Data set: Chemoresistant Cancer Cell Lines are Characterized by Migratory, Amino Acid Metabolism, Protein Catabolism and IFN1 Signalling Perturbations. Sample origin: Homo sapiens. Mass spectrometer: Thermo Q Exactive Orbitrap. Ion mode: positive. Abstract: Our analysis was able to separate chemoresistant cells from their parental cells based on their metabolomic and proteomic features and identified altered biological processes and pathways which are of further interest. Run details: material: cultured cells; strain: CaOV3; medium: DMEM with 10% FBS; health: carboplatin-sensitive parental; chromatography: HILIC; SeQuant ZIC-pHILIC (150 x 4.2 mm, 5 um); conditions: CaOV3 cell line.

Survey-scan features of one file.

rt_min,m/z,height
10.32,221.092,1.6e7
10.38,350.192,8.8e6
10.40,334.093,2.8e7
10.40,219.098,2.7e7
10.41,209.092,3.8e7
10.41,132.122,1.6e7
10.43,312.111,9.8e7
10.43,340.259,1.5e7
10.49,132.087,1.2e7
10.57,130.050,7.5e8
10.57,259.092,3.3e8
10.57,261.144,4.5e7
10.57,171.077,1.2e7
10.58,162.076,1.4e7
10.60,130.086,1.4e7
10.67,132.088,1.0e7
10.69,118.086,1.5e9
10.73,132.085,1.8e7
10.76,235.165,6.9e7
10.78,132.102,4.0e9
10.78,86.097,2.5e8
10.79,133.100,1.4e7
10.79,324.110,1.1e7
10.79,455.205,7.6e6
10.81,132.064,9.7e6
10.82,132.113,2.9e7
10.82,132.088,1.9e7
10.82,132.122,1.7e7
10.84,132.094,2.7e7
10.84,132.141,1.1e7
10.85,87.100,1.5e7
10.93,367.150,2.9e7
10.93,190.082,1.8e7
10.93,132.082,1.0e7
10.96,121.072,1.4e7
11.00,189.087,1.5e7
11.02,148.061,9.2e6
11.06,103.956,9.5e6
11.06,326.844,8.1e6
11.09,280.139,1.7e8
11.09,302.121,3.7e7
11.09,139.050,2.1e7
11.09,150.081,9.8e6
11.11,150.068,1.1e7
11.11,262.128,9.9e6
11.14,104.053,5.5e7
11.14,281.143,2.2e7
11.14,150.048,1.8e7
11.14,150.034,9.9e6
11.14,152.062,7.7e6
11.15,211.980,8.2e6
11.17,361.146,1.0e7
11.18,150.058,2.3e9
11.18,133.032,3.3e8
11.18,253.007,2.1e7
11.18,102.055,7.5e6
11.20,156.072,1.3e7
11.23,150.039,8.2e6
11.24,138.055,2.7e7
11.32,204.134,2.1e7
11.32,148.061,1.3e7
11.32,228.098,1.0e7
11.32,192.138,8.1e6
11.34,159.092,9.9e6
11.37,205.097,8.6e8
11.37,409.187,6.3e7
11.37,278.123,1.3e7
11.38,188.071,3.1e8
11.38,212.095,1.8e8
11.38,218.128,2.1e7
11.38,146.060,1.4e7
11.38,322.847,1.4e7
11.38,144.081,1.1e7
11.38,470.370,1.0e7
11.38,237.911,1.0e7
11.38,118.065,9.6e6
11.38,132.081,7.7e6
11.40,426.187,1.1e7
11.40,416.185,9.5e6
11.43,222.097,2.0e7
11.44,145.986,8.7e6
11.46,227.079,1.8e7
11.47,204.087,2.4e7
11.47,324.846,1.8e7
11.47,172.133,1.2e7
11.49,340.259,4.7e7
11.49,227.176,3.5e7
11.49,373.233,1.1e7
11.49,454.347,1.0e7
11.55,244.079,1.0e7
11.56,203.139,1.4e7
11.65,127.050,1.2e7
11.67,234.077,1.9e7
11.73,148.097,9.3e7
11.79,104.071,3.5e7
11.91,170.093,8.3e7
11.91,267.059,8.3e6
11.93,130.086,6.1e7
12.05,118.093,1.5e7
12.08,118.078,1.7e7
12.09,118.072,1.3e7
12.09,118.098,1.1e7
12.12,118.086,2.6e9
12.12,257.074,3.1e7
12.14,119.084,1.0e7
12.18,118.079,1.8e7
12.18,124.100,1.0e7
12.20,172.133,1.1e7
12.23,118.080,9.6e6
12.32,116.103,9.2e6
12.39,117.074,1.8e8
12.39,116.039,1.0e7
12.41,231.134,5.2e7
12.41,116.082,1.7e7
12.41,116.064,1.7e7
12.41,138.053,1.2e7
12.42,116.079,2.3e7
12.42,327.158,1.4e7
12.45,116.071,3.2e9
12.45,122.085,5.0e7
12.45,118.075,1.4e7
12.47,219.019,1.3e7
12.48,116.060,1.5e7
12.48,116.088,1.1e7
12.50,116.055,2.2e7
12.54,158.093,2.3e7
12.56,402.144,1.3e7
12.58,340.259,5.0e7
12.58,237.911,1.2e7
12.61,160.133,9.9e7
12.67,162.113,1.7e9
12.67,146.118,2.9e8
12.71,133.061,9.3e6
12.71,162.102,9.2e6
12.73,276.144,1.7e7
12.74,146.081,1.2e7
12.74,574.095,8.8e6
12.77,147.044,1.2e7
12.77,248.027,7.4e6
12.79,165.055,9.9e7
12.79,144.102,2.1e7
12.79,119.049,1.3e7
12.80,182.081,1.0e9
12.80,136.076,7.8e7
12.82,226.045,3.2e7
12.82,123.044,2.6e7
12.83,344.134,3.8e7
12.83,366.116,2.3e7
12.83,182.065,8.8e6
12.83,394.085,8.4e6
12.85,204.063,2.2e7
12.85,182.068,7.5e6
12.92,166.053,1.5e7
12.92,188.035,7.4e6
12.94,175.058,3.4e7
12.94,337.087,3.3e7
12.95,191.029,6.1e7
12.95,359.069,2.1e7
12.98,381.051,9.9e6
13.01,213.011,2.1e7
13.01,169.047,1.2e7
13.06,328.106,3.2e7
13.06,350.088,1.5e7
13.10,175.108,3.3e7
13.15,298.095,2.0e7
13.15,349.118,1.4e7
13.15,402.144,7.4e6
13.16,324.846,1.7e7
13.16,148.097,1.1e7
13.18,235.913,5.0e7
13.19,351.250,1.4e7
13.25,233.915,5.7e7
13.25,322.847,1.3e7
13.25,326.844,8.2e6
13.30,259.092,1.6e7
13.38,104.071,8.5e6
13.44,117.066,2.7e7
13.44,194.103,1.1e7
13.45,188.103,3.5e7
13.47,166.053,1.4e8
13.51,180.087,1.1e7
13.54,188.035,2.1e7
13.54,247.140,1.6e7
13.57,203.053,2.7e8
13.57,234.077,7.3e7
13.57,414.140,1.3e7
13.63,282.118,1.4e8
13.63,304.100,1.1e8
13.63,252.108,4.6e7
13.63,274.090,3.4e7
13.63,233.107,8.9e6
13.65,326.082,1.7e7
13.72,561.203,9.1e6
13.77,664.116,1.6e7
13.79,221.018,9.2e6
13.82,258.110,3.1e9
13.82,280.092,9.5e8
13.82,537.196,4.4e7
13.82,332.095,2.5e7
13.82,310.113,1.6e7
